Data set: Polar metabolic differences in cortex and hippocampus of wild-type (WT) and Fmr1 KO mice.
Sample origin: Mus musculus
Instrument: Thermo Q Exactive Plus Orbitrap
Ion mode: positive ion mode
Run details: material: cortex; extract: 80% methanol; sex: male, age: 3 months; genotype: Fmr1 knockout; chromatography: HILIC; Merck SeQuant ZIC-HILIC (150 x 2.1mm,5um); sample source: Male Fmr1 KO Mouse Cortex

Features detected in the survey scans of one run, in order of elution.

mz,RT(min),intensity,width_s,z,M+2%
179.048,2.08,1.7e5,7,-,-
158.118,2.08,1.5e5,10,-,-
332.243,2.08,1.5e5,6,-,-
227.128,2.08,1.4e5,7,-,-
344.181,2.08,1.3e5,7,-,-
228.123,2.08,1.3e5,14,-,-
502.221,2.08,1.3e5,6,-,-
213.123,2.08,1.2e5,10,-,-
682.040,2.08,1.2e5,13,-,-
249.127,2.08,9.0e4,19,-,-
192.160,2.08,6.8e4,22,-,-
529.298,2.11,4.5e5,10,1,-
460.253,2.11,2.1e5,10,2,-
647.343,2.11,2.0e5,7,-,-
411.169,2.11,1.7e5,15,-,-
158.083,2.11,1.3e5,12,-,-
681.996,2.11,1.2e5,10,-,-
126.091,2.11,8.5e4,49,-,-
129.048,2.11,7.7e4,12,-,-
213.112,2.11,6.8e4,15,-,-
187.144,2.11,6.5e4,13,-,-
681.903,2.13,1.4e5,13,-,-
681.950,2.13,1.4e5,10,-,-
652.212,2.13,1.4e5,14,-,-
714.281,2.13,9.6e4,9,-,-
364.228,2.13,7.1e4,26,-,-
201.160,2.13,5.5e4,15,-,-
219.080,2.16,5.3e5,36,-,-
308.091,2.16,2.4e5,38,-,-
177.112,2.16,2.1e5,22,-,-
186.112,2.16,1.1e5,48,-,-
710.924,2.16,8.9e4,13,-,-
744.586,2.16,8.3e4,14,-,-
367.172,2.16,6.5e4,25,-,-
133.086,2.18,3.2e5,28,-,-
149.074,2.18,1.3e5,23,-,-
212.149,2.18,1.2e5,17,-,-
212.106,2.18,8.6e4,13,-,-
231.043,2.20,1.0e5,26,-,-
174.076,2.20,1.0e5,26,-,-
240.180,2.20,9.2e4,15,-,-
233.078,2.20,8.1e4,23,-,-
304.212,2.20,6.4e4,42,-,-
784.734,2.20,6.3e4,12,3,-
217.104,2.23,1.4e5,12,-,-
174.112,2.23,1.3e5,33,-,-
217.154,2.23,1.3e5,31,-,-
213.094,2.23,9.5e4,45,-,-
707.541,2.23,5.4e4,33,-,-
118.082,2.23,5.2e4,31,-,-
137.060,2.23,4.9e4,33,-,-
273.065,2.25,2.7e5,32,-,-
212.091,2.25,2.2e5,39,-,-
190.086,2.25,4.7e4,38,-,-
142.123,2.28,7.2e4,44,-,-
834.599,2.28,6.0e4,33,-,-
219.174,2.28,4.9e4,26,-,-
222.116,2.30,6.0e4,38,-,-
703.574,2.30,5.4e4,26,-,-
149.096,2.30,5.0e4,36,-,-
169.086,2.30,4.7e4,28,-,-
220.083,2.33,4.6e4,22,-,-
168.102,2.33,4.4e4,9,-,-
195.088,2.33,4.3e4,20,-,-
128.107,2.35,1.1e5,57,-,-
142.086,2.35,1.0e5,52,-,-
206.154,2.35,8.4e4,49,-,-
237.196,2.35,7.2e4,56,-,-
169.097,2.35,6.2e4,32,-,-
850.784,2.35,5.8e4,31,-,-
876.799,2.35,5.2e4,19,-,-
918.483,2.35,5.1e4,15,-,-
212.081,2.35,4.8e4,23,-,-
300.192,2.35,4.4e4,16,-,-
330.202,2.35,4.4e4,12,-,-
137.096,2.35,3.7e4,25,-,-
190.107,2.37,3.3e5,103,-,-
162.058,2.37,3.1e5,36,-,-
168.069,2.37,2.8e5,7,-,-
232.191,2.37,2.5e5,51,-,-
114.128,2.37,1.9e5,20,-,-
73.077,2.37,1.7e5,13,-,-
115.087,2.37,1.4e5,48,-,-
107.071,2.37,1.0e5,46,-,-
112.087,2.37,1.0e5,41,-,-
87.092,2.37,8.7e4,41,-,-
124.076,2.37,7.2e4,39,-,-
257.149,2.37,5.7e4,38,-,-
129.139,2.37,5.2e4,25,-,-
187.107,2.37,5.2e4,15,-,-
134.060,2.37,5.1e4,26,-,-
278.248,2.37,4.5e4,28,-,-
172.146,2.37,4.5e4,25,-,-
201.123,2.37,4.0e4,20,-,-
103.956,2.40,5.8e5,9,-,-
89.060,2.40,3.8e5,45,-,-
105.954,2.40,2.8e5,7,-,-
278.038,2.40,2.4e5,9,-,-
298.346,2.40,1.7e5,55,-,-
134.071,2.40,1.3e5,17,-,-
290.074,2.40,1.3e5,9,-,-
131.162,2.40,1.1e5,54,-,-
138.091,2.40,8.9e4,29,-,-
729.587,2.40,8.3e4,29,-,-
241.180,2.40,6.1e4,39,-,-
151.087,2.40,5.5e4,22,-,-
383.330,2.40,4.1e4,23,-,-
151.075,2.40,4.0e4,26,-,-
140.082,2.40,3.6e4,25,-,-
247.111,2.40,3.5e4,10,-,-
350.171,2.42,2.5e5,44,-,-
212.084,2.42,1.2e5,32,-,-
373.322,2.42,8.8e4,55,-,-
923.484,2.42,4.3e4,12,-,-
189.123,2.42,4.1e4,13,-,-
930.983,2.42,4.1e4,12,-,-
124.087,2.45,1.2e5,41,-,-
198.185,2.45,4.5e4,22,-,-
119.049,2.45,4.3e4,17,-,-
85.051,2.45,3.6e4,17,-,-
83.061,2.47,4.3e5,22,-,-
122.081,2.47,2.3e5,46,-,-
178.035,2.47,5.9e4,35,-,-
286.237,2.47,5.5e4,33,-,-
149.060,2.47,5.1e4,31,-,-
98.097,2.47,3.9e4,17,-,-
192.069,2.50,2.7e5,32,-,-
152.071,2.50,2.7e5,23,-,-
212.086,2.50,1.2e5,36,-,-
144.138,2.50,7.0e4,36,-,-
133.032,2.50,6.1e4,19,-,-
191.164,2.52,5.7e4,35,-,-
199.169,2.52,5.5e4,17,-,-
784.579,2.52,4.7e4,32,-,-
188.107,2.52,4.6e4,12,-,-
255.065,2.54,9.6e4,20,-,-
146.081,2.54,8.8e4,36,-,-
154.086,2.54,8.6e4,54,-,-
243.088,2.54,8.5e4,26,-,-
284.961,2.54,7.4e4,39,-,-
104.053,2.54,5.6e4,33,-,-
128.954,2.54,4.6e4,32,-,-
101.116,2.54,3.6e4,16,-,-
324.217,2.54,3.3e4,10,-,-
941.974,2.57,5.3e4,20,-,-
110.060,2.59,8.0e4,55,-,-
74.098,2.59,5.5e4,7,-,-
228.196,2.59,4.3e4,20,-,-
128.143,2.59,3.3e4,13,-,-
105.954,2.62,4.8e5,6,-,-
224.914,2.62,3.0e5,6,-,-
226.913,2.62,2.8e5,9,-,-
121.966,2.62,1.7e5,12,-,-
125.107,2.62,1.0e5,49,-,-
277.199,2.62,8.2e4,46,-,-
168.066,2.62,7.4e4,35,-,-
124.112,2.62,3.8e4,12,-,-
150.058,2.64,1.4e5,48,-,-
152.100,2.64,1.1e5,28,-,-
663.453,2.64,6.0e4,29,-,-
206.139,2.66,3.2e5,33,1,-
299.100,2.66,1.4e5,28,-,-
212.087,2.66,1.0e5,10,-,-
117.102,2.66,7.5e4,41,-,-
159.157,2.66,6.5e4,38,-,-
206.067,2.66,5.3e4,20,-,-
124.039,2.66,3.3e4,13,-,-
100.076,2.69,2.3e5,39,-,-
170.117,2.69,1.2e5,42,-,-
125.071,2.69,9.9e4,44,-,-
81.034,2.69,5.3e4,16,-,-
155.082,2.69,5.1e4,14,-,-
234.185,2.69,4.8e4,26,-,-
130.086,2.71,3.5e5,61,-,-
156.042,2.71,2.1e5,26,-,-
168.123,2.71,1.9e5,31,-,-
528.514,2.71,1.7e5,9,-,-
262.253,2.71,1.4e5,10,-,-
558.561,2.71,1.1e5,10,-,-
280.162,2.71,1.0e5,49,-,-
586.496,2.71,1.0e5,9,-,-
546.524,2.71,9.5e4,9,-,-
174.058,2.71,7.6e4,32,-,-
188.129,2.71,7.0e4,48,-,-
130.123,2.71,6.7e4,22,-,-
99.056,2.71,5.4e4,31,-,-
178.119,2.71,5.1e4,9,-,-
302.196,2.71,4.9e4,29,-,-
210.197,2.71,4.1e4,9,-,-
280.263,2.71,3.5e4,19,-,-
343.295,2.71,3.5e4,12,-,-
134.081,2.74,2.2e5,28,-,-
174.022,2.74,7.6e4,26,-,-
89.071,2.74,7.4e4,45,-,-
316.284,2.74,6.8e4,38,-,-
126.066,2.74,6.7e4,32,-,-
265.079,2.74,6.4e4,9,-,-
180.102,2.74,6.2e4,35,-,-
146.063,2.74,5.9e4,26,-,-
297.088,2.74,5.2e4,19,-,-
199.217,2.74,3.9e4,20,-,-
111.092,2.76,6.7e5,13,-,-
168.069,2.76,4.1e5,12,-,-
183.186,2.76,3.1e5,17,-,-
243.185,2.76,2.6e5,16,-,-
143.118,2.76,1.5e5,14,-,-
435.167,2.76,1.4e5,13,-,-
131.064,2.76,1.4e5,13,-,-
111.056,2.76,1.3e5,27,-,-
99.092,2.76,1.2e5,14,-,-
133.076,2.76,1.1e5,9,-,-
141.139,2.76,1.1e5,14,-,-
200.143,2.76,1.1e5,7,-,-
140.011,2.76,7.6e4,39,-,-
232.169,2.76,7.0e4,36,-,-
150.077,2.76,6.5e4,29,-,-
300.092,2.76,5.4e4,19,-,-
314.269,2.76,5.2e4,23,-,-
108.081,2.76,5.0e4,29,-,-
229.235,2.76,4.9e4,17,-,-
232.040,2.76,4.9e4,16,-,-
251.200,2.76,4.7e4,25,-,-
92.037,2.79,5.1e5,114,-,-
172.112,2.79,3.1e5,6,-,-
182.190,2.79,1.5e5,32,-,-
123.101,2.79,1.2e5,7,-,-
198.128,2.79,1.1e5,9,-,-
79.042,2.79,1.1e5,6,-,-
172.169,2.79,1.0e5,49,-,-
183.095,2.79,8.0e4,13,-,-
183.102,2.79,6.6e4,32,-,-
371.192,2.79,6.3e4,29,-,-
420.331,2.79,6.1e4,28,-,-
120.089,2.79,5.5e4,39,-,-
84.509,2.79,4.5e4,9,-,-
98.060,2.81,9.4e4,46,-,-
198.112,2.81,8.9e4,33,-,-
229.154,2.81,5.8e4,26,-,-
123.069,2.83,6.3e5,7,-,-
131.118,2.83,1.2e5,22,-,-
112.051,2.83,7.9e4,28,-,-
187.096,2.83,6.4e4,38,-,-
167.092,2.88,2.9e5,10,-,-
132.089,2.88,1.1e5,20,-,-
210.112,2.88,4.9e4,45,-,-
83.086,2.91,1.1e5,46,-,-
120.102,2.91,9.8e4,30,-,-
285.334,2.91,9.1e4,16,-,-
72.045,2.91,7.4e4,52,-,-
112.076,2.95,9.8e4,17,-,-
204.069,2.95,9.2e4,43,-,-
312.362,2.95,8.7e4,35,-,-
284.331,2.98,3.0e5,78,-,-
78.034,2.98,3.0e5,11,-,-
428.275,2.98,8.9e4,23,-,-
106.029,2.98,7.5e4,16,-,-
297.242,2.98,5.7e4,48,-,-
79.022,3.00,1.6e5,22,-,-
368.425,3.00,1.3e5,80,-,-
148.097,3.00,1.0e5,32,-,-
119.060,3.02,6.4e5,22,-,-
79.042,3.02,3.3e5,20,-,-
417.376,3.02,1.2e5,35,-,-
213.123,3.02,1.0e5,39,-,-
105.045,3.05,2.7e5,17,-,-
340.393,3.05,1.5e5,65,-,-
326.207,3.05,1.2e5,110,-,-
263.106,3.05,8.9e4,16,-,-
202.180,3.07,4.3e5,33,-,-
162.112,3.07,1.8e5,16,-,-
120.066,3.07,1.3e5,10,-,-
164.082,3.07,9.5e4,20,-,-
123.099,3.10,4.6e5,22,-,-
89.060,3.10,1.1e5,9,-,-
132.102,3.10,1.1e5,14,-,-
265.079,3.10,1.1e5,19,-,-
105.954,3.12,6.6e5,4,-,-
97.076,3.12,5.6e5,6,-,-
167.093,3.12,4.8e5,22,-,-
119.086,3.12,4.1e5,27,-,-
264.268,3.12,4.1e5,9,-,-
125.107,3.12,3.6e5,4,-,-
200.184,3.12,3.3e5,6,-,-
182.190,3.12,3.2e5,9,-,-
98.072,3.12,2.8e5,4,-,-
548.539,3.12,2.8e5,13,-,-
143.118,3.12,2.5e5,7,-,-
94.065,3.12,2.4e5,7,-,-
95.061,3.12,2.3e5,49,-,-
102.128,3.12,2.3e5,84,-,-
110.072,3.12,2.1e5,26,-,-
85.076,3.12,2.1e5,6,-,-
284.294,3.12,1.9e5,22,-,-
192.138,3.12,1.9e5,40,-,-
101.108,3.12,1.9e5,7,-,-
409.271,3.12,1.8e5,9,-,-
156.042,3.12,1.7e5,6,-,-
87.092,3.12,1.7e5,6,-,-
131.118,3.12,1.3e5,23,-,-
89.071,3.12,1.3e5,42,-,-
84.081,3.12,9.7e4,55,-,-
113.060,3.12,9.6e4,27,-,-
312.362,3.12,9.1e4,23,-,-
170.118,3.14,1.3e5,32,-,-
108.045,3.14,1.1e5,10,-,-
285.334,3.14,7.2e4,33,-,-
154.050,3.17,2.3e5,26,-,-
280.162,3.17,1.4e5,48,-,-
244.154,3.17,1.0e5,39,-,-
529.298,3.17,9.0e4,19,-,-
83.086,3.17,7.5e4,43,-,-
171.109,3.17,6.1e4,20,-,-
140.011,3.19,8.9e4,38,-,-
247.107,3.19,6.6e4,12,-,-
810.598,3.19,6.2e4,29,-,-
170.092,3.22,4.8e5,24,-,-
120.066,3.22,1.8e5,16,-,-
763.601,3.22,9.5e4,30,-,-
338.341,3.22,8.7e4,39,-,-
85.011,3.22,6.0e4,19,-,-
144.065,3.24,5.3e5,64,-,-
161.092,3.24,3.8e5,25,-,-
193.108,3.24,2.9e5,25,-,-
203.139,3.24,1.9e5,75,-,-
128.954,3.24,1.0e5,48,-,-
246.097,3.24,7.7e4,22,-,-
324.217,3.24,6.1e4,28,-,-
256.263,3.26,1.1e5,28,-,-
357.213,3.26,8.6e4,38,-,-
133.101,3.26,6.6e4,55,-,-
220.133,3.26,4.8e4,33,-,-
220.064,3.26,4.6e4,9,-,-
169.086,3.26,3.3e4,9,-,-
530.529,3.29,6.5e5,12,1,-
86.061,3.29,5.4e5,22,-,-
226.912,3.29,5.3e5,4,-,-
278.038,3.29,5.0e5,6,-,-
250.051,3.29,5.0e5,28,-,-
119.090,3.29,5.0e5,65,-,-
148.043,3.29,4.8e5,23,-,-
172.112,3.29,4.1e5,6,-,-
127.123,3.29,3.3e5,7,-,-
114.128,3.29,3.2e5,7,-,-
159.113,3.29,3.2e5,117,-,-
121.966,3.29,3.2e5,9,-,-
234.133,3.29,2.8e5,51,-,-
73.077,3.29,2.7e5,6,-,-
156.042,3.29,2.2e5,6,-,-
99.092,3.29,1.9e5,9,-,-
411.094,3.29,1.8e5,12,-,-
229.170,3.29,1.6e5,12,-,-
444.404,3.29,1.5e5,25,-,-
130.050,3.29,1.4e5,28,-,-
128.071,3.29,1.4e5,38,-,-
198.128,3.29,1.2e5,16,-,-
213.160,3.29,1.2e5,78,-,-
117.102,3.29,1.2e5,42,-,-
111.056,3.29,1.1e5,45,-,-
183.095,3.29,9.3e4,13,-,-
191.085,3.29,9.3e4,14,-,-
129.139,3.29,8.6e4,13,-,-
198.112,3.29,8.3e4,30,-,-
128.143,3.29,8.3e4,10,-,-
206.067,3.29,8.2e4,26,-,-
186.076,3.29,6.8e4,39,-,-
124.039,3.29,6.6e4,17,-,-
126.091,3.29,6.2e4,39,-,-
173.074,3.29,5.9e4,12,-,-
137.071,3.29,5.7e4,32,-,-
85.051,3.29,5.3e4,9,-,-
183.101,3.29,5.2e4,36,-,-
279.232,3.29,4.2e4,12,-,-
229.235,3.29,4.0e4,22,-,-
242.175,3.29,3.9e4,16,-,-
369.351,3.29,3.9e4,14,-,-
550.628,3.29,3.8e4,9,-,-
548.540,3.31,2.1e5,10,-,-
920.495,3.31,1.1e5,36,-,-
528.513,3.31,9.5e4,9,-,-
126.055,3.31,7.0e4,39,-,-
216.123,3.31,5.5e4,16,-,-
262.253,3.31,4.6e4,12,-,-
366.163,3.31,3.6e4,12,-,-
252.109,3.34,1.6e5,32,-,-
400.244,3.34,7.5e4,40,-,-
286.176,3.34,6.5e4,39,-,-
235.080,3.34,6.1e4,26,-,-
217.107,3.34,4.4e4,33,-,-
364.228,3.34,4.3e4,16,-,-
290.269,3.34,3.8e4,15,-,-
205.064,3.36,4.8e5,29,-,-
558.560,3.36,7.9e4,15,-,-
411.169,3.36,4.4e4,13,-,-
262.165,3.36,3.3e4,16,-,-
119.086,3.39,4.9e5,16,-,-
284.196,3.39,1.9e5,145,-,-
115.050,3.39,1.4e5,19,-,-
103.956,3.41,7.3e5,6,-,-
216.157,3.41,3.0e5,6,-,-
233.149,3.41,1.8e5,40,-,-
